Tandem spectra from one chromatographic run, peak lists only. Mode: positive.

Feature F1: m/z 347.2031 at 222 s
185.0963 100
223.1181 35
264.1425 28
307.2115 25
155.0173 15
174.0351 14
201.0949 14
237.0833 13
239.1100 12
177.0594 10
309.2102 10
273.1481 9
203.1081 9
196.9562 9

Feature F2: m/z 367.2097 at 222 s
365.1904 100
367.2065 87
117.0884 23
121.0557 22
99.0194 19
329.0129 19
101.0944 18
307.1154 18
195.0786 16
231.0528 16
306.1036 16
365.1455 16
119.0981 15
214.9904 15

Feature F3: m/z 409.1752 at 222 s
283.0905 100
265.0808 71
255.0964 20
266.0753 18
407.1772 17
153.0952 16
132.9631 16
367.1946 16
207.0631 15
256.1650 13
187.0397 13
230.0600 12
232.9938 12
331.1167 12

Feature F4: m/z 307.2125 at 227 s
307.2116 100
171.0140 50
223.1194 16
155.0199 12
153.0030 11
239.1161 10
121.0113 6
137.0080 5
200.0990 4
225.1213 3
173.0102 3
172.0156 3
240.1118 3
305.1730 2

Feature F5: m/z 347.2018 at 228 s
185.0963 100
307.2151 69
264.1434 42
153.0008 29
186.0952 29
171.0172 28
167.0576 27
201.0995 27
239.1071 17
313.2487 16
168.0513 15
223.1200 15
294.2090 12
160.0493 11

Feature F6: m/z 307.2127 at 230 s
307.2124 100
171.0146 38
153.0037 14
223.1171 14
239.1128 11
155.0189 11
137.0092 10
121.0134 5
224.1215 5
172.0160 4
173.0113 4
240.1192 3
156.0195 2
265.1287 2

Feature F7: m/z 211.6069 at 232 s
200.1007 100
158.0541 26
149.0615 25
195.1276 17
162.0069 15
197.1436 15
81.0694 13
124.1196 13
178.1090 13
191.0722 13
198.1375 13
117.0897 13
169.0482 13
187.0822 12

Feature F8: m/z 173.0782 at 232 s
173.0801 100
150.0142 60
149.0624 37
131.1076 14
149.9404 12
161.0639 12
138.1391 11
99.0808 10
111.1205 9
148.9517 9
162.0177 7
129.0718 7
142.9675 6
138.1717 5

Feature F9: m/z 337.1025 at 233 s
337.1054 100
335.2249 23
200.9805 10
297.2172 10
335.1498 9
254.9523 9
211.0102 8
263.1460 8
281.9890 8
271.9917 8
147.0368 8
177.0773 8
246.1526 8
284.0972 8

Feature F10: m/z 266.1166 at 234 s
266.1180 100
175.0001 53
243.1000 36
244.1099 29
249.1627 24
202.0966 22
201.1026 20
156.9907 16
123.1145 14
180.0941 12
194.0506 12
227.1091 12
189.0620 12
241.1620 12

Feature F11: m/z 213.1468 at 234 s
213.1451 100
143.9950 20
195.1155 16
153.0928 10
200.1061 10
157.0717 10
175.0368 8
190.0803 8
102.9798 8
197.1548 7
131.9279 7
163.1575 7
211.1315 7
156.0757 7

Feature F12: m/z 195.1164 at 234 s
195.1145 100
189.0534 11
169.9918 11
182.0721 10
181.0179 9
111.0766 9
172.9491 9
191.0095 8
127.9711 8
168.9881 7
175.0641 7
187.0163 7
192.1154 6
124.9992 6

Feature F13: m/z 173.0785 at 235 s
173.0782 100
150.0156 29
139.0792 11
149.9431 9
131.9273 9
129.0197 7
154.1243 7
167.9476 7
157.1194 6
151.9758 6
132.0000 5
155.0635 4
131.1043 4

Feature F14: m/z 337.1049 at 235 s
337.1037 100
335.2216 60
225.0476 17
255.1577 16
217.2408 15
269.1252 12
283.0351 12
178.9997 11
175.0740 11
182.0807 11
193.0800 11
217.0620 11
129.0109 11
168.0921 11

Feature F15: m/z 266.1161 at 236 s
266.1190 100
193.0115 61
156.9927 24
243.1012 20
202.0999 16
175.0009 15
207.0258 15
261.1070 15
159.0560 14
169.9964 13
84.9597 13
256.0049 13
108.0901 12
125.0157 12

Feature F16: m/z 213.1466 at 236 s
213.1448 100
200.1019 55
143.9984 39
125.9885 34
162.0074 22
195.1491 19
171.0495 18
195.0984 18
166.0314 17
179.0680 17
149.0500 15
185.9755 15
116.0048 13
95.0469 12

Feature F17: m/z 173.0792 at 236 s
173.0780 100
150.0163 27
165.0943 16
122.0002 12
140.0607 12
113.0922 11
116.9797 11
131.9273 10
131.9486 10
155.9808 10
161.0836 10
167.9479 8
131.9907 7
130.0876 6

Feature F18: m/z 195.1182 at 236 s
195.1152 100
125.0355 14
89.0607 13
192.1156 11
177.1312 11
193.0553 10
172.0883 10
174.0971 10
183.1060 10
125.0711 9
151.1506 8
183.0457 8
135.0994 7
173.0120 7

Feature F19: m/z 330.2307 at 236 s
171.0155 100
307.2116 97
223.1189 50
155.0220 46
239.1141 36
308.2108 22
137.0075 18
172.0159 18
295.2220 15
153.0040 14
121.0085 11
224.1190 10
309.2177 9
156.0213 8

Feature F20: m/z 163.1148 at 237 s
163.1163 100
160.0728 56
151.0681 51
149.0636 38
137.0514 35
140.0549 15
109.0169 9
145.1082 9
128.0505 8
75.0259 8
161.0692 8
134.8802 7
98.0171 6
116.9677 5

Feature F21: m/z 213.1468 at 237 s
213.1458 100
200.0995 23
162.0046 14
117.0347 12
143.9966 11
160.0482 10
167.0600 10
168.0686 10
195.1154 10
180.0663 10
194.0950 9
202.0885 9
191.0977 9
204.9641 9

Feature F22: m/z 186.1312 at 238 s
163.1149 100
186.1310 73
181.1262 72
145.1039 11
127.0938 10
164.1148 8
182.1271 6
75.0254 6

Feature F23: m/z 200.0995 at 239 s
200.0989 100
167.0551 19
158.0498 15
131.0779 13
170.9133 12
116.0050 11
141.1239 10
184.1450 10
149.0290 10
157.1215 9
188.0958 9
134.9938 9
149.0474 9
153.9907 9

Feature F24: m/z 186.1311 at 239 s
163.1154 100
181.1254 64
186.1307 59
145.1047 16
182.1279 8
164.1175 8
127.0938 7
75.0256 4
93.0374 4

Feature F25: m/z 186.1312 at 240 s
163.1153 100
186.1315 60
181.1252 59
145.1043 12
164.1157 9
182.1264 9
127.0935 7
75.0245 4

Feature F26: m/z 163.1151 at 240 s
137.0562 100
163.1143 60
151.0659 41
160.0736 35
140.0643 22
149.0630 21
128.0513 14
145.1049 12
132.0274 9
135.8450 7
107.0143 7
146.0644 7
75.0250 6
133.1658 6

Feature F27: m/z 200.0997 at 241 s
200.1000 100
167.0567 15
129.0963 13
148.0412 13
177.0867 12
153.0878 10
170.1461 10
143.0734 10
115.8791 9
166.0384 9
176.9835 9
158.0530 8
155.1126 7
163.1261 7

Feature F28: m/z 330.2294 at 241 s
171.0155 100
307.2138 98
155.0180 62
308.2145 51
137.0094 33
223.1183 26
239.1136 20
153.0050 15
309.2142 13
149.0610 12
170.9903 12
189.0221 9
121.0133 8
172.0172 8

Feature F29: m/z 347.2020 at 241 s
185.0966 100
307.2143 87
201.1018 37
203.1099 30
155.0192 27
200.1009 26
171.0155 26
223.1197 22
310.2092 22
265.1393 21
186.0904 14
95.0506 13
153.0026 13
345.1971 13

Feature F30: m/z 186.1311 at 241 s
163.1155 100
181.1258 71
186.1313 68
145.1045 14
164.1162 13
127.0944 10
75.0250 5
182.1278 5

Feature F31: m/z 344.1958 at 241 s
263.1431 100
200.0990 65
264.1393 28
185.0964 15
167.0552 15
158.0526 14
325.2588 9
272.1566 8
163.1165 8
222.2027 7
191.0937 6
179.1075 6
201.1007 6
171.8613 6

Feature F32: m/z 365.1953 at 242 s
365.1961 100
200.1004 31
263.1384 31
319.1857 30
320.2040 27
131.0856 25
223.1185 24
335.1308 23
305.1716 23
279.1626 19
312.1298 18
363.1826 18
115.0743 18
179.0950 17

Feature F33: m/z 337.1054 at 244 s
337.1032 100
335.2206 32
265.9015 14
255.1275 11
131.9750 11
209.0674 10
96.0875 10
274.1465 10
265.1720 9
202.1601 9
218.0887 9
285.0324 9
165.0847 8
255.1531 8

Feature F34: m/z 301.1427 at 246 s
113.0621 100
109.0902 85
81.0706 83
231.0878 83
279.1476 83
126.0306 81
124.1211 79
118.9685 77
150.1985 77
177.0312 72
299.2753 70
239.0518 68
115.0236 64
166.9473 62

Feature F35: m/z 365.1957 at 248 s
365.1902 100
363.1815 50
237.0858 21
305.1691 21
279.1201 15
163.0213 14
363.3033 14
99.1170 13
214.1004 13
336.1357 13
171.0290 12
264.0072 12
292.1523 12
150.0627 12

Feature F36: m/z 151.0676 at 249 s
140.0625 100
151.0659 90
138.0293 44
107.0150 43
94.9978 42
128.9854 40
148.0720 39
122.0195 38
146.0302 34
132.0016 31
108.0789 25
133.0858 21

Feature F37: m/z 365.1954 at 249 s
365.1966 100
363.1761 23
279.1162 14
151.0990 13
363.2884 11
295.1676 10
239.1462 10
230.0273 10
319.1435 10
185.0276 9
247.0052 9
228.9358 9
277.1070 9
149.0245 8

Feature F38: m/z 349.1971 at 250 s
349.1951 100
347.1822 53
185.0994 37
313.1319 22
135.1193 19
245.0966 19
230.0347 18
201.0716 17
305.1338 17
215.0835 16
289.1330 15
333.3060 15
319.1307 14
166.0159 12

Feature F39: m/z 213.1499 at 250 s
213.1462 100
143.9943 47
195.1245 41
162.0059 34
206.0860 14
110.9959 13
176.0956 13
95.0877 12
115.0726 12
97.0671 11
140.0597 11
167.0120 10
102.9675 10
113.0882 10

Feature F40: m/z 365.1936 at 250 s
365.1925 100
363.1770 50
193.0806 21
207.0973 20
224.0662 20
277.1464 20
99.0840 20
305.1964 19
347.2039 17
216.0130 16
108.0892 15
163.0708 15
181.0279 14
275.1206 14

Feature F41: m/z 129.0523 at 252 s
129.0517 100
105.0260 25
88.9504 12
114.0213 12
86.0619 10
127.0539 10
110.9748 6

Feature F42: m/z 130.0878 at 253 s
130.0868 100
128.0324 39
92.0148 37
115.0369 27
84.0445 14

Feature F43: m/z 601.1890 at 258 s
601.1916 100
133.0873 13
523.2855 13
553.0042 12
527.0929 10
135.0034 9
591.3086 9
541.0632 8
173.1112 8
587.9067 8
249.9642 7
252.1121 7
291.0374 7
138.0518 7

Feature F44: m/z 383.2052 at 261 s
383.2028 100
381.1832 24
381.2173 21
381.1566 17
167.0591 16
135.1066 16
227.1546 15
268.1053 14
287.9323 14
310.1177 14
367.3282 13
173.1464 13
201.0224 13
333.2558 13

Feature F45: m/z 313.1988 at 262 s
313.1981 100
311.2575 33
149.0598 24
191.1003 10
171.1405 9
287.1313 9
189.1358 9
111.1132 8
217.0711 8
281.1785 8
281.2215 8
77.0060 8
113.1292 8
259.1376 8

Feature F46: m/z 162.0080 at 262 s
160.0743 100
149.0700 76
117.0540 56
140.0662 55
107.0675 49
152.9754 49
142.9559 42
150.0614 42
116.0065 38
127.0927 38
137.0567 38
125.0015 36
141.1295 27
162.0059 25

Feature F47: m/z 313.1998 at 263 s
313.1968 100
311.2564 29
149.0578 14
295.1943 9
279.2296 7
109.0670 7
215.0976 7
277.2162 7
269.0873 6
256.0031 6
249.0667 6
261.1025 6
105.0673 6
255.0692 6

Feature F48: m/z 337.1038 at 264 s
337.1043 100
335.2181 59
198.7709 8
213.1517 8
331.2144 8
335.1850 8
335.1411 7
247.0906 6
126.0633 6
95.0844 6
301.2381 6
145.0684 6
248.0482 6
248.2138 6

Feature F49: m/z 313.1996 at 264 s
313.1985 100
311.2478 33
149.0624 23
293.2131 21
273.1398 10
311.1221 10
127.1550 8
189.0909 8
260.1371 8
277.2126 7
298.2489 7
227.0931 7
269.1440 7
80.0241 7

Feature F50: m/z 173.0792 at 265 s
173.0795 100
150.0155 19
155.1413 13
142.0535 8
128.0420 8
159.0678 8
167.9540 7
83.0483 7
102.0939 6
149.9361 6
133.9311 6
151.0137 6
99.0023 5
125.0209 5

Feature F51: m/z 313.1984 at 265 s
313.1974 100
149.0620 26
311.2574 18
311.2076 12
283.1147 11
261.2130 9
302.7165 9
147.0807 9
179.0995 9
193.1231 9
82.0717 8
261.1114 8
149.1329 8
127.1515 8

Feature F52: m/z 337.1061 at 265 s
337.1043 100
335.2170 46
255.0505 14
319.2797 13
159.0114 13
335.0294 12
211.1328 11
154.0805 10
335.1808 10
100.1096 10
192.9843 10
155.0491 10
335.2692 10
256.9600 9

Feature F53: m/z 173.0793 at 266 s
173.0802 100
150.0146 54
132.0010 11
102.9649 11
132.9587 10
131.0046 9
111.0400 8
155.0992 8
163.0768 8
127.0354 7
154.1330 7
125.9849 6
136.1236 6
131.9272 5

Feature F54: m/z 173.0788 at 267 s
173.0787 100
150.0131 44
133.0957 15
149.9406 14
162.0753 14
149.0111 11
150.9370 10
149.0384 8
111.1208 7
84.9580 7
116.0820 7
146.9964 6
171.0974 6

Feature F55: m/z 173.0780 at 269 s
173.0779 100
150.0172 34
132.0033 13
99.0002 12
164.0720 10
115.0519 9
170.0593 9
161.0720 9
130.0379 8
130.9689 7
165.0041 6
120.9816 6
124.0712 6
154.0842 5

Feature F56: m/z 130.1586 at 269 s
130.1600 100
90.9469 16
92.0154 14
97.0236 14
86.0956 13
112.0780 10

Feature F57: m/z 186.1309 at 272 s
163.1140 100
186.1324 71
181.1249 49
127.0940 19
164.0601 11
162.0069 10
169.1550 9
164.1163 9
95.0861 8
150.0859 8
181.0581 7
165.1135 7
85.0637 7
181.1529 7

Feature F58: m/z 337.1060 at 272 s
337.1045 100
335.2182 56
223.0647 14
215.0637 13
335.1593 12
215.0809 10
181.0769 10
307.1681 10
173.1315 9
326.9133 9
145.0201 9
151.0717 9
207.1031 9
247.0976 9

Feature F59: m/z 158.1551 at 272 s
158.1548 100
103.0395 15
133.9693 9
139.1150 9
134.9969 6
74.9292 5
95.0854 4

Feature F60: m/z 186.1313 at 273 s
163.1152 100
145.1040 53
127.0904 22
164.1132 22
163.0042 20
182.1258 20
144.9698 15
176.0951 15
93.0359 14
131.0086 14
144.9956 13
171.0566 13
75.0258 13
85.0637 12

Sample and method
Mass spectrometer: maXis
This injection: run type: blank
Data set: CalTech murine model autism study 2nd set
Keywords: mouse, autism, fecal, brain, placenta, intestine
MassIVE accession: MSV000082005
